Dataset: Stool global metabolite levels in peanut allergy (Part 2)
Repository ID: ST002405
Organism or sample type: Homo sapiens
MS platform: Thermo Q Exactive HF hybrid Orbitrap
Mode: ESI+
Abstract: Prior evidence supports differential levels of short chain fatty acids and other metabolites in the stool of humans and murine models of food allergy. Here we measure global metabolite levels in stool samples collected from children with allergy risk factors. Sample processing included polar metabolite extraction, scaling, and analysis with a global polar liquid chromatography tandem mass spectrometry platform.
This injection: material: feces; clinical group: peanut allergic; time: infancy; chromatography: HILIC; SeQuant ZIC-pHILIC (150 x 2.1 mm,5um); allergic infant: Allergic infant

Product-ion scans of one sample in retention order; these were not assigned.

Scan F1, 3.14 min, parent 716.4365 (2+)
```
73.029(4)
87.045(12)
89.060(54)
95.050(3)
99.045(2)
111.045(4)
113.060(2)
131.070(2)
133.086(33)
137.060(2)
155.071(3)
177.112(8)
195.122(2)
239.149(2)
283.175(2)
699.410(5)
707.922(53)
716.436(100)
```

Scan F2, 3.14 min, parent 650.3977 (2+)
```
73.029(5)
87.045(11)
89.060(49)
95.050(3)
111.045(5)
113.060(3)
131.071(2)
133.086(31)
155.071(3)
177.112(8)
195.123(3)
239.149(3)
633.369(12)
641.883(80)
650.396(100)
```

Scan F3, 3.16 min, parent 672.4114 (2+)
```
73.029(4)
87.045(13)
89.060(54)
95.050(4)
99.045(3)
111.044(4)
131.070(3)
133.086(36)
137.060(3)
155.070(3)
177.112(9)
239.149(2)
655.382(9)
663.896(70)
672.409(100)
```

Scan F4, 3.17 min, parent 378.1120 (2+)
```
86.097(5)
91.055(5)
94.066(5)
120.081(5)
123.068(7)
134.048(4)
138.092(7)
149.071(5)
152.071(5)
213.160(4)
237.090(13)
238.097(6)
265.085(16)
280.108(13)
281.116(18)
296.139(42)
360.101(52)
378.112(100)
```

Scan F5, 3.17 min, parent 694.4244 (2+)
```
73.029(5)
81.034(2)
83.050(2)
87.045(15)
89.060(62)
95.050(4)
99.045(3)
111.044(5)
113.060(3)
131.070(3)
133.086(39)
137.060(4)
155.070(3)
177.112(11)
239.149(2)
677.396(7)
685.909(65)
694.422(100)
```

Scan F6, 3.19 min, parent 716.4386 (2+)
```
73.029(4)
81.034(2)
87.045(12)
89.060(49)
95.050(4)
99.045(2)
111.044(3)
113.060(2)
131.070(3)
133.086(33)
155.070(2)
175.097(2)
177.112(7)
239.149(2)
283.176(2)
699.409(6)
707.922(49)
716.436(100)
```

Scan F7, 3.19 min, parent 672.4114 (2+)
```
73.029(5)
81.034(3)
87.045(13)
89.060(60)
95.050(4)
99.045(2)
111.045(5)
113.060(3)
131.071(3)
133.086(35)
137.060(3)
155.070(4)
177.112(9)
195.122(3)
239.149(2)
655.382(10)
663.896(73)
672.409(100)
```

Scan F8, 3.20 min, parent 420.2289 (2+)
```
106.066(7)
130.065(36)
166.086(32)
180.102(9)
220.099(4)
221.108(7)
235.123(8)
291.170(29)
295.144(100)
303.170(17)
420.228(4)
```

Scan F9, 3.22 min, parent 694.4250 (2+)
```
73.029(4)
81.034(2)
87.045(13)
89.060(52)
95.050(4)
99.044(3)
111.045(4)
113.060(2)
131.070(2)
133.086(34)
137.060(3)
155.070(3)
177.112(9)
239.149(3)
283.175(2)
677.394(8)
685.909(59)
694.422(100)
```

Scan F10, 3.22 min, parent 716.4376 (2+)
```
73.029(4)
81.034(3)
87.045(14)
89.060(54)
95.050(4)
99.045(3)
111.044(5)
113.060(3)
131.070(2)
133.086(35)
137.060(2)
155.070(3)
177.112(10)
239.149(2)
327.201(2)
699.409(5)
707.923(54)
716.436(100)
```

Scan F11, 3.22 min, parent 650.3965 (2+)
```
73.029(5)
87.045(13)
89.060(57)
95.050(4)
99.045(2)
111.044(6)
133.086(35)
155.070(3)
177.112(10)
633.370(13)
641.883(79)
650.395(100)
```

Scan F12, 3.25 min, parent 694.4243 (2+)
```
73.029(5)
81.034(2)
87.045(14)
89.060(53)
95.050(4)
99.044(2)
111.044(5)
113.060(2)
131.070(3)
133.086(34)
137.060(2)
155.070(3)
177.112(10)
239.150(2)
283.175(2)
677.396(8)
685.909(58)
694.422(100)
```

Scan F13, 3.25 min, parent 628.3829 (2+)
```
73.029(6)
81.034(3)
87.045(17)
89.060(72)
95.050(6)
99.045(3)
111.044(7)
113.060(3)
131.070(3)
133.086(44)
137.060(4)
155.071(4)
177.112(11)
195.122(3)
243.122(3)
611.356(18)
619.870(97)
628.383(100)
```

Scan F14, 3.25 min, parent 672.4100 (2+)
```
73.029(4)
87.045(12)
89.060(51)
95.050(3)
99.045(2)
111.045(4)
113.060(2)
131.070(3)
133.086(31)
137.060(2)
155.071(3)
177.112(9)
239.150(2)
283.176(2)
655.382(11)
663.896(70)
672.409(100)
```

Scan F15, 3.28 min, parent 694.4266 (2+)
```
73.029(5)
81.034(2)
87.045(14)
89.060(60)
95.050(4)
99.045(3)
111.044(5)
113.060(3)
131.070(3)
133.086(33)
155.070(3)
175.096(2)
177.113(9)
239.149(3)
283.176(2)
677.397(8)
685.910(61)
694.422(100)
```

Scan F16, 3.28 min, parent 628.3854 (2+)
```
73.029(6)
81.034(3)
87.045(14)
89.060(60)
95.050(5)
111.045(6)
113.060(4)
133.086(37)
155.070(3)
177.112(9)
195.123(4)
239.149(3)
611.358(18)
619.870(100)
628.383(100)
```

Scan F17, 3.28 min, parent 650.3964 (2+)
```
73.029(5)
81.034(3)
87.045(13)
89.060(53)
95.050(4)
111.045(5)
133.086(31)
137.059(3)
155.070(3)
177.113(9)
633.368(14)
641.883(82)
650.396(100)
```

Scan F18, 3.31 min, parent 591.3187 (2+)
```
120.081(3)
136.076(22)
164.071(3)
180.102(6)
196.099(5)
210.115(8)
211.123(18)
223.123(3)
224.131(7)
225.139(7)
239.154(6)
301.155(7)
343.165(94)
466.234(11)
467.241(4)
591.318(100)
```

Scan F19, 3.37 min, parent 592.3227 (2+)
```
136.076(18)
137.079(6)
164.071(3)
196.099(3)
210.115(5)
211.123(15)
212.127(8)
223.123(2)
224.130(6)
225.137(7)
226.142(4)
239.154(3)
240.158(3)
343.166(47)
344.169(62)
467.238(10)
468.245(4)
592.321(100)
```

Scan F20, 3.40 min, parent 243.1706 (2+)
```
70.066(35)
84.082(4)
86.097(24)
130.087(100)
243.171(24)
```

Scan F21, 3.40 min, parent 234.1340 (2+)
```
67.055(3)
72.045(4)
88.040(4)
104.071(100)
130.050(7)
184.097(8)
198.113(5)
202.108(16)
216.123(16)
234.134(34)
```

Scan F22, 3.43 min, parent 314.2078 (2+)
```
56.050(17)
69.071(10)
70.066(5)
72.082(9)
86.097(17)
89.060(6)
98.097(7)
112.113(15)
133.086(7)
141.139(5)
155.118(16)
167.071(4)
169.134(17)
197.129(41)
201.124(100)
279.123(3)
297.192(13)
314.208(57)
```

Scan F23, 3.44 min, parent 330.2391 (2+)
```
55.055(16)
72.082(100)
86.097(50)
93.070(12)
120.081(10)
134.048(7)
149.071(22)
150.092(7)
168.102(12)
171.149(55)
182.064(46)
185.165(54)
199.145(66)
213.160(58)
231.171(13)
297.147(8)
300.366(9)
330.239(21)
```

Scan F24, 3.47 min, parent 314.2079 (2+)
```
56.050(19)
69.071(15)
70.066(6)
72.082(9)
86.097(13)
89.060(7)
98.097(7)
112.113(20)
133.086(7)
155.118(21)
169.134(21)
197.129(44)
201.124(100)
297.190(14)
314.208(62)
```

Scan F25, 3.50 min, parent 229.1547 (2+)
```
55.055(7)
70.066(41)
72.082(31)
84.081(13)
125.071(7)
130.087(100)
181.097(52)
229.155(30)
```

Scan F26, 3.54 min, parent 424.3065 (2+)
```
91.055(6)
93.071(6)
95.086(6)
105.070(6)
143.086(9)
155.086(7)
157.102(6)
169.101(7)
245.154(11)
253.159(6)
271.169(17)
317.226(9)
335.237(34)
353.248(100)
371.258(42)
389.269(67)
407.278(8)
424.307(47)
```

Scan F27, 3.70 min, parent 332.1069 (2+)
```
72.082(5)
86.097(8)
94.066(3)
122.060(3)
123.068(8)
135.056(17)
136.076(3)
138.092(5)
152.071(6)
173.129(8)
182.064(6)
185.165(4)
198.059(28)
201.124(7)
213.160(5)
299.127(7)
314.095(8)
332.107(100)
```

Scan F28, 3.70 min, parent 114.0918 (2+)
```
55.055(1)
67.055(1)
68.050(1)
69.071(5)
70.066(2)
79.055(6)
81.157(1)
84.920(1)
96.081(5)
97.065(2)
114.092(100)
130.992(1)
```

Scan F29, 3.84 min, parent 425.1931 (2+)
```
70.066(23)
91.055(20)
103.055(6)
105.070(11)
116.071(12)
120.081(14)
128.062(4)
130.065(7)
132.081(6)
213.123(19)
263.139(12)
264.123(17)
341.150(55)
354.252(4)
371.162(5)
389.171(71)
407.181(41)
425.192(100)
```

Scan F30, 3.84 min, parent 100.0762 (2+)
```
55.055(2)
56.050(13)
70.066(2)
72.082(4)
82.066(4)
100.076(100)
```

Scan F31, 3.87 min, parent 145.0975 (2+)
```
58.030(4)
70.066(12)
78.276(4)
81.791(4)
86.368(3)
88.076(100)
128.108(3)
130.671(3)
145.097(13)
```

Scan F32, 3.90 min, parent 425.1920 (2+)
```
70.066(26)
91.055(26)
103.054(7)
105.070(12)
116.071(15)
120.081(17)
128.062(5)
130.065(7)
132.081(6)
198.092(4)
213.123(14)
263.139(14)
264.123(19)
341.150(59)
371.161(5)
389.171(72)
407.182(39)
425.192(100)
```

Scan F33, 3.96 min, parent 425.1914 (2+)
```
70.066(20)
91.055(18)
103.055(6)
105.070(11)
115.054(4)
116.071(11)
120.081(15)
130.065(6)
132.081(5)
198.092(4)
213.123(13)
263.139(13)
264.123(15)
341.150(52)
371.162(4)
389.171(64)
407.181(39)
425.192(100)
```

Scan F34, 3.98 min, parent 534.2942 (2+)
```
70.066(100)
84.045(6)
86.097(16)
116.071(8)
183.149(3)
211.144(5)
213.124(96)
326.207(18)
419.229(5)
534.293(86)
```

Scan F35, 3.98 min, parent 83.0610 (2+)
```
54.129(2)
58.938(1)
64.417(1)
71.533(1)
74.672(1)
77.785(1)
77.814(1)
77.886(1)
77.890(1)
77.947(2)
77.975(1)
78.152(1)
81.424(1)
83.061(100)
85.028(1)
85.130(1)
89.164(2)
93.428(1)
```

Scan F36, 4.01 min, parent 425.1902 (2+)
```
70.066(21)
91.055(20)
103.055(6)
105.070(10)
116.071(14)
120.081(15)
128.062(4)
130.065(7)
132.081(6)
198.092(4)
213.124(12)
263.140(13)
264.123(18)
341.150(62)
371.161(5)
389.171(70)
407.182(37)
425.192(100)
```

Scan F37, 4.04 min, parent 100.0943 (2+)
```
55.055(9)
56.050(100)
72.082(12)
82.066(30)
```

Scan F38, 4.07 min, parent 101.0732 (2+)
```
56.050(74)
56.058(16)
57.054(100)
73.085(16)
83.069(44)
```

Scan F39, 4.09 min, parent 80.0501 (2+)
```
53.040(2)
80.050(100)
```

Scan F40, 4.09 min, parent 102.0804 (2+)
```
54.124(1)
55.055(1)
56.050(10)
57.054(4)
58.057(2)
72.082(2)
82.066(3)
84.072(1)
85.053(1)
86.356(1)
96.217(1)
102.081(100)
107.870(1)
```

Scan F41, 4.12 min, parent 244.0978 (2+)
```
79.055(23)
86.097(1)
95.050(2)
96.045(33)
103.055(31)
105.071(1)
107.050(11)
131.049(20)
149.060(5)
198.113(3)
216.923(1)
244.097(100)
```

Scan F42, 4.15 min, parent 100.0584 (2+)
```
55.055(11)
56.050(100)
57.071(4)
72.082(10)
82.066(32)
```

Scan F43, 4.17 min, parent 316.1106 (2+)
```
67.055(2)
72.081(2)
81.071(2)
91.055(2)
93.058(3)
94.066(3)
108.081(10)
109.089(2)
134.048(7)
136.076(10)
137.084(8)
149.071(22)
154.086(7)
166.032(2)
168.048(31)
217.155(2)
283.132(7)
316.112(100)
```

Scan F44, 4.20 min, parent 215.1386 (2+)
```
55.055(9)
70.066(28)
72.082(54)
86.097(4)
116.071(100)
215.139(26)
```

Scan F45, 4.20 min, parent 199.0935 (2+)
```
56.050(4)
100.076(100)
```

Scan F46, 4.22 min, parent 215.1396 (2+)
```
55.055(9)
70.066(28)
72.082(53)
86.097(3)
116.071(100)
215.139(30)
```

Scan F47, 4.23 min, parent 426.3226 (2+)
```
67.055(4)
79.055(5)
81.071(6)
91.055(5)
93.070(4)
95.086(5)
105.070(8)
107.086(4)
119.086(7)
131.086(4)
145.101(6)
239.180(4)
245.154(4)
337.252(6)
355.263(100)
373.274(67)
391.284(9)
426.322(50)
```

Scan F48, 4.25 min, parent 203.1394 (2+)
```
69.071(5)
86.097(100)
203.139(6)
```

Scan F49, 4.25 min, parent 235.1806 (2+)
```
58.066(6)
70.066(6)
82.053(3)
83.061(4)
86.097(100)
110.072(15)
235.180(43)
```

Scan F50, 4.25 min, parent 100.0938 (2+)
```
55.055(11)
56.050(100)
72.081(11)
82.066(32)
```

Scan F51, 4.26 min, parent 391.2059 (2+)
```
69.071(3)
70.066(12)
81.034(4)
86.097(6)
96.045(3)
97.029(3)
116.071(9)
164.107(3)
212.128(3)
229.155(14)
230.139(23)
248.150(3)
307.165(55)
337.175(6)
355.187(83)
355.257(4)
373.197(40)
391.208(100)
```

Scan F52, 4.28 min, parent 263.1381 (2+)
```
70.066(31)
93.071(4)
103.055(17)
116.071(100)
120.081(94)
263.139(51)
```

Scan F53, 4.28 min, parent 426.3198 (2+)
```
67.055(4)
79.055(4)
81.071(6)
91.055(7)
93.070(6)
95.086(4)
105.070(11)
107.086(4)
119.086(7)
131.086(5)
145.101(7)
159.116(4)
239.180(4)
337.252(6)
355.263(100)
373.274(74)
391.284(10)
426.322(50)
```

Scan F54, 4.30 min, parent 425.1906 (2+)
```
70.066(19)
91.055(18)
103.055(4)
105.070(9)
116.071(12)
120.081(12)
130.065(5)
132.081(5)
198.091(3)
213.123(12)
246.113(3)
263.140(10)
264.123(16)
341.150(55)
371.158(4)
389.171(65)
407.181(37)
425.192(100)
```

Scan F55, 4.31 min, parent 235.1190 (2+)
```
58.066(2)
70.066(9)
81.046(3)
82.053(7)
83.061(5)
86.097(31)
93.045(4)
110.072(23)
162.103(2)
166.061(2)
207.124(2)
235.119(100)
```

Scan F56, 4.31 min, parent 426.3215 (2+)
```
55.055(4)
79.055(4)
81.070(6)
91.055(8)
93.071(4)
95.086(3)
105.070(9)
107.086(4)
119.086(6)
131.086(4)
143.086(4)
145.101(6)
159.117(4)
337.253(6)
355.263(100)
373.274(64)
391.284(10)
426.322(51)
```

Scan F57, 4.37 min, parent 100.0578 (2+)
```
55.055(10)
56.050(100)
72.082(12)
82.066(28)
```

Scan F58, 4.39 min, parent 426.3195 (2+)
```
79.055(4)
81.071(5)
91.055(7)
93.070(6)
95.086(4)
105.070(9)
107.086(4)
119.086(6)
131.086(4)
145.101(6)
239.180(4)
245.154(4)
319.242(4)
337.252(6)
355.264(100)
373.274(71)
391.284(10)
426.322(48)
```

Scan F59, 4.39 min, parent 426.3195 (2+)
```
81.071(6)
91.055(6)
93.071(5)
95.086(4)
105.070(11)
107.086(4)
119.086(7)
131.086(4)
143.086(4)
145.102(5)
245.154(4)
319.242(4)
337.252(6)
355.264(100)
373.274(69)
390.175(4)
391.284(9)
426.322(51)
```

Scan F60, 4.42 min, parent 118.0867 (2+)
```
58.066(100)
72.082(30)
76.076(40)
100.076(34)
118.087(8)
```

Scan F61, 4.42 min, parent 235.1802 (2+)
```
56.050(3)
70.066(36)
81.045(11)
82.053(29)
83.061(24)
86.097(10)
93.045(16)
95.061(3)
110.072(100)
162.103(8)
166.061(6)
207.124(8)
```

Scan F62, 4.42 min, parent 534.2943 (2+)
```
70.066(100)
84.045(6)
86.097(17)
116.071(10)
183.149(3)
211.145(6)
213.124(94)
326.208(14)
419.229(3)
534.293(74)
```

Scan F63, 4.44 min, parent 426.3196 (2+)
```
67.055(5)
81.071(5)
91.055(8)
93.070(7)
95.086(5)
105.071(9)
107.086(5)
119.086(7)
131.086(4)
145.101(6)
157.102(4)
159.117(5)
337.251(6)
355.264(100)
373.274(64)
390.176(5)
391.284(10)
426.322(49)
```

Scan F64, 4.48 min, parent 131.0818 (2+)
```
70.066(18)
88.076(100)
114.056(4)
131.082(13)
```

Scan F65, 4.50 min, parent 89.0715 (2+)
```
72.045(100)
72.082(7)
89.072(14)
```

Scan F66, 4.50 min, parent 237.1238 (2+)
```
70.066(5)
71.069(3)
81.045(2)
82.049(1)
82.053(5)
83.056(2)
83.061(3)
84.065(2)
93.045(2)
94.049(1)
103.055(2)
110.072(14)
111.075(7)
112.079(2)
120.081(18)
166.086(11)
191.118(1)
237.124(100)
```

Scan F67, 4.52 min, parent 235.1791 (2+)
```
70.066(41)
81.045(11)
82.053(30)
83.061(23)
86.097(3)
93.045(18)
110.072(100)
121.040(3)
162.103(7)
166.061(8)
207.124(9)
```

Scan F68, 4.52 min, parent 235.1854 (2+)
```
56.050(3)
70.066(39)
81.046(12)
82.053(30)
83.061(21)
86.097(3)
93.045(15)
110.072(100)
121.040(3)
162.103(7)
166.061(6)
207.124(7)
```

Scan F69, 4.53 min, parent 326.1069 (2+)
```
57.034(17)
68.998(7)
70.066(100)
86.097(11)
116.071(10)
117.055(85)
118.087(6)
159.065(16)
171.029(39)
181.097(6)
183.149(20)
189.039(10)
209.093(9)
211.144(42)
213.040(14)
213.124(76)
231.050(24)
291.071(45)
```

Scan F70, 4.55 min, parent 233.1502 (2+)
```
69.071(4)
74.061(5)
86.097(100)
120.066(6)
215.139(5)
233.150(13)
```

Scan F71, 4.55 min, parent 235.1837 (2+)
```
70.066(39)
81.045(12)
82.053(28)
83.061(21)
93.045(15)
110.072(100)
162.102(7)
166.061(8)
207.124(7)
```

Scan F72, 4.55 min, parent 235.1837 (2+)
```
70.066(39)
81.045(10)
82.053(23)
83.061(19)
93.045(12)
95.061(4)
110.072(100)
162.103(10)
166.061(13)
207.124(13)
```

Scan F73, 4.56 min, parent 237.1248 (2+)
```
70.066(5)
71.069(2)
81.046(1)
82.053(3)
83.056(2)
83.061(3)
84.064(1)
93.045(2)
94.049(1)
103.055(1)
110.072(11)
111.075(6)
112.079(2)
120.081(9)
166.086(7)
168.066(1)
209.130(1)
237.124(100)
```

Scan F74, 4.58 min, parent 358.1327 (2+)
```
57.034(17)
68.998(19)
117.055(22)
171.029(53)
179.034(6)
189.040(5)
213.040(15)
263.076(18)
305.086(18)
323.097(100)
```
